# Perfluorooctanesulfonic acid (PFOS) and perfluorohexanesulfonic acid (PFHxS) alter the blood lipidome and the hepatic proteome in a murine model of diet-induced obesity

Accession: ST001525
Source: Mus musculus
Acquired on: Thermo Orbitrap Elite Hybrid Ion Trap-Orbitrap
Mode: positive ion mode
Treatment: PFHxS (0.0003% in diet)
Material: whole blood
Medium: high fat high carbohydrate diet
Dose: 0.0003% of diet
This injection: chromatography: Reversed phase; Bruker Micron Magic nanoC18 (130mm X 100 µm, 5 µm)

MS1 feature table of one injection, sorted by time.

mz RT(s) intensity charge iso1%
600.869 1373 1.5e3 - -
456.864 1373 1.1e3 - -
816.389 1375 1.1e3 - -
433.158 1376 1.6e3 - -
430.149 1376 1.1e3 - -
413.077 1380 3.4e3 1 25
741.388 1383 3.1e4 1 32
360.207 1383 2.6e4 2 32
368.720 1383 1.9e4 2 35
587.327 1383 1.7e4 1 27
371.198 1383 1.5e4 2 30
543.301 1383 1.5e4 1 26
609.309 1383 1.2e4 1 32
382.189 1383 1.2e4 2 29
379.180 1383 7.7e3 2 34
379.711 1383 6.8e3 2 33
377.233 1383 5.0e3 2 31
560.328 1383 3.7e3 1 26
432.091 1383 1.3e3 - -
757.362 1383 1.2e3 - -
499.275 1387 7.4e3 1 28
476.769 1387 4.3e3 2 37
516.301 1387 1.8e3 - -
696.437 1390 2.9e4 1 37
457.264 1390 1.9e4 2 46
692.406 1390 1.7e4 1 31
679.411 1390 1.3e4 1 36
465.778 1390 1.2e4 2 43
701.393 1390 7.2e3 1 32
468.255 1390 7.1e3 2 48
479.246 1390 6.4e3 2 39
474.291 1390 3.6e3 2 47
647.158 1390 3.4e3 - -
547.332 1390 2.9e3 - -
625.176 1390 2.5e3 - -
930.547 1390 1.8e3 1 49
359.183 1390 1.5e3 - -
351.200 1390 1.4e3 - -
514.269 1390 1.4e3 - -
516.747 1390 1.2e3 - -
